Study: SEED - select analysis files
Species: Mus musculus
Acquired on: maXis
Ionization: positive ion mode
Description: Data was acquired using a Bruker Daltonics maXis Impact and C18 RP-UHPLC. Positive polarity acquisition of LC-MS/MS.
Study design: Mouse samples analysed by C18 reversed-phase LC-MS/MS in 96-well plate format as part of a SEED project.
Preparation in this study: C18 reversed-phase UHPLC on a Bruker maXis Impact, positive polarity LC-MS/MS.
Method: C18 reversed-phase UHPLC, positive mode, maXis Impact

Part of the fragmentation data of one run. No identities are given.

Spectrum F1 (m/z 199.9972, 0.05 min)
199.9978=5; 194.9921=43; 192.9837=9; 186.9341=4; 184.9697=4; 177.9793=3; 176.9804=100; 175.9789=7; 174.9764=45; 170.9650=4
168.9690=4; 158.9716=30; 157.9617=4; 156.9717=15; 152.9536=4; 150.9736=5; 148.9764=6; 140.9599=10; 138.9639=9; 125.0033=9
122.9501=7; 96.9964=4

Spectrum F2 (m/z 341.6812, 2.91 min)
324.1316=14; 306.1201=15; 288.1098=5; 270.1217=3; 267.1102=8; 261.1002=3; 253.0945=8; 252.1098=8; 250.0845=3; 249.0994=7
235.0843=3; 224.1147=3; 221.1044=9; 207.0881=7; 181.1088=3; 176.0822=3; 166.0868=3; 166.0620=3; 159.0766=5; 156.0781=3
141.0672=3; 138.0667=3; 122.0721=3; 120.0805=3; 111.0748=7; 110.0716=100; 102.0552=4; 86.0967=22

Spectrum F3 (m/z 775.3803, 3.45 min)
775.3907=13; 773.4016=5; 669.3351=6; 668.8207=8; 666.3499=6; 519.2766=8; 456.2461=10; 420.2116=14; 328.2086=7; 327.2041=23
305.1838=10; 301.1178=5; 300.1596=5; 244.1339=6; 243.1361=13; 229.1564=8; 229.1189=6; 227.1049=6; 215.1366=15; 214.1196=61
201.1249=6; 187.1265=9; 187.0740=5; 186.1249=100; 169.0980=13; 147.1135=5; 141.1034=10; 86.0969=11

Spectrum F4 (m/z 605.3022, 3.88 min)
479.2989=7; 366.2155=14; 361.1189=10; 355.2341=8; 301.1143=6; 279.1366=9; 254.1332=12; 253.1310=100; 247.0765=15; 244.0941=16
242.1511=14; 235.1193=29; 229.1546=10; 229.1206=9; 227.1774=6; 219.0813=58; 216.0996=14; 215.1401=16; 201.1250=7; 187.1449=7
171.0777=42; 159.0918=8; 156.0774=49; 136.0757=10; 120.0812=15; 110.0722=11; 104.0543=7; 86.0971=22

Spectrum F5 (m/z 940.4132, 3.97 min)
940.4139=93; 792.3636=44; 791.3601=91; 774.3448=16; 773.3519=18; 679.2777=32; 678.2765=100; 661.2604=16; 660.2651=28; 567.2421=19
550.2158=44; 538.2717=17; 533.2101=17; 532.2062=56; 522.2226=17; 504.2125=16; 404.1491=24; 403.1488=64; 391.2026=55; 389.2203=16
385.1376=54; 377.1833=39; 373.1942=25; 302.1002=45; 276.1356=45; 249.1247=16; 242.1515=17; 150.0595=23

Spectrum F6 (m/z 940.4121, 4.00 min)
940.4131=96; 792.3610=39; 791.3607=94; 774.3387=16; 773.3510=21; 679.2770=34; 678.2773=100; 661.2609=17; 660.2628=31; 567.2437=16
550.2188=42; 533.2108=21; 532.2048=60; 504.2092=17; 404.1463=23; 403.1483=60; 391.2025=49; 389.2210=18; 385.1366=60; 377.1832=39
373.1914=31; 302.1010=49; 276.1356=45; 249.1246=21; 242.1529=18; 221.1297=15; 150.0597=26; 120.0810=20

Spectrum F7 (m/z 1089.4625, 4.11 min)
1089.4623=100; 1001.4194=14; 1000.4117=31; 983.3930=16; 870.3735=28; 869.3712=62; 853.3477=20; 852.3493=36; 851.3661=12; 841.3732=13
824.3499=12; 757.2902=35; 756.2884=88; 740.2654=18; 739.2623=38; 738.2759=12; 728.2914=20; 711.2649=17; 609.2191=31; 592.1915=20
540.2103=12; 495.1773=22; 490.2322=17; 393.1437=13; 377.1476=21; 375.2040=15; 262.1211=13; 136.0771=14

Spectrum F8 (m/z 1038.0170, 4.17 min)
1038.0172=100; 1035.5234=8; 1034.5115=6; 1030.0085=8; 1029.5166=14; 1029.0115=22; 1028.5129=27; 969.4859=6; 504.3176=7; 458.1940=6
373.2824=7; 331.1538=9; 260.1979=13; 243.1317=6; 236.1259=6; 235.1201=52; 234.1352=6; 230.0804=5; 229.1566=5; 215.1418=6
212.1083=7; 159.0943=8; 147.1120=17; 136.0769=6; 120.0836=5; 110.0710=8; 104.0517=5; 86.0970=17

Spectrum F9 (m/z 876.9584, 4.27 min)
874.4448=4; 799.3404=5; 700.2720=5; 647.3087=12; 631.3356=7; 630.3360=28; 629.3318=71; 532.2806=4; 500.2374=8; 464.2893=5
376.2249=8; 371.1958=6; 352.2084=12; 351.2056=40; 324.2132=4; 323.2099=20; 300.1580=4; 285.1386=7; 280.1390=14; 279.1358=100
257.1357=4; 254.1497=6; 252.1359=11; 229.1560=18; 136.0771=5; 120.0797=4; 86.0965=8; 70.0658=5

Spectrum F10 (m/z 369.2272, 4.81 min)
369.2275=100; 353.2493=5; 353.1919=17; 350.2775=5; 159.1185=7; 121.1023=5

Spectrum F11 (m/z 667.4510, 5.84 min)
667.4511=2; 373.2187=3; 372.2175=20; 371.2139=93; 357.1984=1; 355.2097=3; 354.2070=21; 353.2038=100; 337.2373=1; 336.1964=1
335.1931=6; 231.0935=3; 213.0822=1

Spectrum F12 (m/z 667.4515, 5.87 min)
667.4539=1; 373.2184=3; 372.2173=21; 371.2141=95; 355.2054=3; 354.2071=22; 353.2035=100; 353.1250=2; 337.2391=1; 336.1999=1
335.1933=6; 247.0916=1; 231.0925=3

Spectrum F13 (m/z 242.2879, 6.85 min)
242.2882=100; 105.0691=7; 93.0701=7; 85.1021=17; 71.0867=15

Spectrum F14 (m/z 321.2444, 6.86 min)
319.1996=100; 317.1772=26; 309.1828=37; 303.2234=20; 147.1163=29; 95.0872=34; 93.0719=24; 81.0724=23

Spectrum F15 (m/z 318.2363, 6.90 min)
309.1788=40; 269.1543=38; 263.2423=42; 257.1097=71; 239.0968=44; 223.1013=35; 204.0717=38; 189.1670=47; 175.1506=51; 161.1368=31
159.1211=32; 147.1205=87; 137.0987=35; 133.1021=64; 123.1185=46; 121.1053=39; 119.0883=56; 110.9761=41; 109.1022=77; 107.0863=68
105.0717=44; 97.1042=43; 97.0661=34; 95.0864=53; 93.0690=53; 83.0874=100; 81.0713=40; 79.0572=33

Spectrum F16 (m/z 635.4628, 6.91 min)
635.4646=5; 373.2319=3; 359.2099=1; 357.2246=3; 356.2234=22; 355.2202=100; 352.1892=1; 339.2110=2; 338.2126=12; 337.2092=63
261.1037=2

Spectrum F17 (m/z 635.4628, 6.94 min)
635.4577=6; 374.2352=2; 373.2309=5; 357.2269=4; 356.2244=23; 355.2192=100; 352.1953=2; 341.2022=1; 339.2193=1; 339.1750=1
338.2115=13; 337.2102=53; 319.1971=3; 318.2414=1; 261.1076=5; 259.1321=1; 243.0956=2; 242.2871=4; 226.0827=1; 199.0819=1

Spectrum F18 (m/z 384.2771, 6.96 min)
378.2439=6; 377.2378=10; 361.2397=4; 357.2231=7; 356.2232=13; 355.2208=59; 339.2256=8; 338.2144=20; 337.2097=100; 321.2190=19
319.1976=20; 261.1072=10; 235.1507=5; 198.1310=32; 189.1260=5; 179.1222=8; 170.1176=13; 167.0235=10; 155.1115=6; 149.0146=26
135.1193=4; 131.0046=24; 121.1010=5; 113.0016=11; 95.0877=8; 81.0705=5

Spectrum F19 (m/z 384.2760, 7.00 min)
378.2407=6; 377.2439=7; 356.2281=21; 355.2209=58; 341.2030=5; 338.2143=23; 337.2087=100; 322.2197=5; 321.2182=16; 320.1937=6
319.1975=14; 261.1062=16; 243.0908=8; 198.1313=13; 179.1245=7; 167.0232=11; 149.0137=20; 137.0578=6; 131.0042=18; 112.9989=9

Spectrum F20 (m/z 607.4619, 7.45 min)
607.4644=100; 605.4377=1; 605.3914=1; 371.2199=1; 356.2341=1; 355.2325=2; 353.2184=1; 339.2425=1; 338.2440=8; 337.2393=28
337.1800=1; 293.2093=3; 279.2333=1

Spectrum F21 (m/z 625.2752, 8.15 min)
625.2750=13; 623.4961=2; 623.0405=22; 622.0381=100; 621.9063=1; 608.2673=1; 581.2850=1; 566.2593=4; 565.2543=4; 559.0264=1
558.0297=3; 541.0134=2; 540.0128=12; 539.2673=2; 538.2639=5; 537.2593=1; 521.2681=2; 494.2717=1; 493.2636=1; 477.9976=4
475.9990=2; 466.2407=2; 457.9812=1; 455.9942=3; 415.9753=1; 413.9882=2; 393.9744=3; 331.9569=2

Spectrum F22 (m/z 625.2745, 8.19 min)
625.2751=9; 623.4916=2; 623.0394=27; 622.0372=100; 607.2646=2; 581.2822=1; 566.2520=3; 565.2562=3; 558.0223=4; 541.0153=2
540.0164=14; 539.2690=2; 538.2628=4; 521.2603=1; 494.2752=1; 477.9978=6; 475.9977=3; 455.9950=3; 451.2161=1; 415.9791=3
413.9824=2; 393.9786=3; 331.9614=1; 291.9407=1; 287.9495=1

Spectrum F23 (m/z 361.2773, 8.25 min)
361.2816=5; 356.2240=6; 355.2209=12; 339.2181=3; 338.2124=22; 337.2098=100; 320.2038=6; 319.2013=20

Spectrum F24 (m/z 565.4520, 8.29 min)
565.4527=100; 563.4358=3; 563.3780=1; 563.3345=1; 545.3259=1; 296.2303=2; 295.2289=11; 294.2183=3; 293.2139=13; 264.2487=1
246.2295=1; 149.1400=1; 147.1191=1; 145.0880=1; 133.1028=1; 109.1031=1

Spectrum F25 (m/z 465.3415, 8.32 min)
465.3393=100; 465.2868=4

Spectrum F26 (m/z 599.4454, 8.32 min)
356.2230=3; 355.2210=15; 341.2011=1; 339.2173=3; 338.2125=20; 337.2105=100; 337.1364=2; 320.2047=5; 319.1991=17; 309.2838=1
297.2499=2; 279.2365=9; 261.2269=2; 253.2213=2; 235.2105=1; 217.1986=2; 179.1461=1; 135.1191=1; 109.1025=2

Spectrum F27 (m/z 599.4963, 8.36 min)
356.2271=9; 355.2219=17; 338.2159=19; 337.2108=100; 319.1990=14; 297.2493=8; 280.2385=6; 279.2390=27; 262.2328=5; 261.2281=9
173.1390=5; 147.1198=12; 135.1187=5; 123.1203=10; 121.1029=8; 95.0877=7

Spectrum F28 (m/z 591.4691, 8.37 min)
591.4684=100; 589.4583=2; 589.4235=1; 589.2944=1; 465.2751=1; 322.2492=3; 321.2453=13; 310.3179=1; 294.2141=3; 293.2149=11

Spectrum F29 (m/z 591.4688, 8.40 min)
591.4691=100; 589.4314=1; 589.3619=1; 534.2614=1; 533.2660=2; 505.2195=1; 323.2507=1; 322.2498=2; 321.2460=12; 310.3173=1
294.2189=3; 293.2133=13

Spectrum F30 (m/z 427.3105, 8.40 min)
427.3099=100; 409.3528=5; 203.1799=7; 201.1683=5; 191.1110=7; 189.1671=6; 177.1674=7; 165.0959=18; 163.1475=5; 161.1346=5
120.0871=6; 109.1014=6; 95.0888=6

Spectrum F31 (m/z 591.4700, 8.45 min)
591.4689=100; 589.4515=1; 588.3448=1; 575.2715=1; 565.2648=1; 535.2697=1; 534.2664=5; 533.2656=12; 519.2535=1; 506.2417=1
505.2437=2; 492.2670=1; 461.2381=2; 460.2307=2; 447.2185=1; 327.3488=1; 322.2486=3; 321.2458=12; 310.3143=1; 294.2139=2
293.2147=12

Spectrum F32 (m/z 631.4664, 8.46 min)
631.4667=100; 629.4438=4; 362.2456=4; 361.2423=15; 353.2467=2; 336.2302=5; 335.2263=28; 333.2105=8; 320.2333=3; 319.2303=12
294.2194=2; 293.2197=4

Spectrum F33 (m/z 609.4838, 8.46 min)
607.4558=9; 550.2634=12; 327.1934=6; 322.2504=6; 321.2483=14; 315.1930=7; 304.2401=22; 303.2386=100; 293.2182=9; 285.2297=5
279.2338=11; 277.2205=11; 276.2443=6; 276.2097=12; 275.2396=8; 275.2053=27; 257.1944=7; 253.2205=9; 175.1379=6; 173.1371=6
161.1356=10; 149.1361=10; 147.1213=9; 135.1193=13; 123.1196=8; 109.1036=8; 95.0872=8; 81.0727=6

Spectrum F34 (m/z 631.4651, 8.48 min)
631.4639=100; 629.4451=9; 362.2445=5; 361.2406=31; 336.2291=10; 335.2267=49; 334.2161=7; 333.2117=12; 321.2444=4; 320.2340=8
319.2302=18; 293.2148=3

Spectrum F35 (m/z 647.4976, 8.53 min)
647.4970=43; 644.4650=1; 339.2495=2; 338.2450=24; 337.2412=100; 334.2479=4; 333.2464=18

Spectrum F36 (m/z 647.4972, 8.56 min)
647.4969=37; 339.2494=3; 338.2444=23; 337.2413=100; 334.2505=4; 333.2465=16

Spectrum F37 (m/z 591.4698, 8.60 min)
591.4680=44; 589.4537=100; 589.3481=3; 588.5618=6; 571.3961=3; 533.2611=4; 321.2436=6; 320.2359=18; 319.2304=77; 310.3161=8
306.2804=3; 296.2341=6; 295.2299=33; 294.2147=3; 293.2135=6; 291.1977=8; 279.2372=6; 165.1317=2; 161.1377=2; 123.1212=3
109.1040=3

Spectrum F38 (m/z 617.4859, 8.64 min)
617.4865=36; 615.5929=4; 614.4503=1; 540.0155=2; 323.2509=1; 322.2495=14; 321.2462=67; 320.2350=20; 319.2308=100

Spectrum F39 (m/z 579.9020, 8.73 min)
577.4953=17; 577.3957=12; 560.3702=10; 559.8735=13; 559.3734=31; 417.2622=12; 341.2029=9; 261.2241=9; 240.9216=9; 203.1358=14
159.1071=9; 145.0897=16; 135.1202=10; 95.0882=23; 87.0462=100

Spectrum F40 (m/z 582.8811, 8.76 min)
582.8793=100; 559.8856=8; 559.3744=14; 417.2559=9; 341.2027=4; 87.0463=23

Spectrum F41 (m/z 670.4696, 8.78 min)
670.4712=100; 331.2191=3; 175.1387=4; 157.1069=4; 117.0922=5; 87.0478=4

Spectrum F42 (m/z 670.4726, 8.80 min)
670.4663=100; 447.2987=6; 331.2164=6; 233.1813=7; 175.1339=8; 158.9680=5; 117.0953=8

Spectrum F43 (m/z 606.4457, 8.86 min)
604.3890=7; 603.4257=22; 591.3774=9; 475.2910=6; 457.2914=7; 341.2055=7; 233.1787=5; 203.1286=9; 175.1365=14; 145.0940=7
117.0964=7; 87.0460=100; 81.0321=6

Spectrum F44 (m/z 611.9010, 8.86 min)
611.9013=100; 609.3242=3; 608.3065=3; 589.4165=4; 588.9039=8; 588.4003=7; 515.3388=2; 475.3106=4; 417.2556=3; 341.2010=4
261.1733=3; 203.1350=4; 200.1252=3; 87.0459=28

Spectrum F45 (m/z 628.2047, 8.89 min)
625.4135=6; 429.0966=9; 373.0927=6; 372.1101=7; 371.1084=22; 361.0335=5; 360.0341=7; 359.0360=28; 357.0748=24; 356.0757=36
355.0768=100; 303.0288=7; 301.0652=6; 300.0687=16; 299.0685=56; 297.0881=5; 287.0125=6; 286.0146=11; 285.0172=40; 281.0566=11
267.0058=8; 226.0475=5; 225.0478=27; 224.0681=13; 223.0683=56; 167.0587=5; 149.0502=6; 73.0480=7

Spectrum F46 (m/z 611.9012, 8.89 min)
611.9012=100; 589.4080=6; 588.8970=3; 588.3979=11; 371.1077=4; 359.2135=5; 356.0746=4; 355.0777=4; 299.0654=5; 203.1305=5
200.9562=7; 87.0452=27; 81.0333=4

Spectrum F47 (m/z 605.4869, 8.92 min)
605.4880=100; 603.4172=4; 322.2482=2; 321.2470=7; 308.2387=4; 307.2320=16; 87.0462=4

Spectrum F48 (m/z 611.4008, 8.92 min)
611.4013=100; 608.5028=15; 608.3126=9; 588.3986=6; 357.0824=5; 355.0825=12; 299.0736=5; 285.0155=10; 279.2411=10; 200.9576=6
87.0454=27

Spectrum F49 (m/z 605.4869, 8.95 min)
605.4869=100; 603.4151=5; 322.2488=3; 321.2462=11; 308.2351=4; 307.2307=14; 87.0436=1

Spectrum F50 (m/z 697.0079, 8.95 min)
447.2990=55; 233.1801=80; 186.1293=67; 175.1398=100; 117.0919=41

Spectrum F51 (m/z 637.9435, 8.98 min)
635.1591=29; 635.1152=11; 617.9125=12; 617.4247=16; 591.3869=10; 475.2973=12; 341.1966=12; 261.1724=23; 226.9539=43; 203.1307=27
175.1350=19; 158.9664=29; 117.0936=11; 87.0457=100
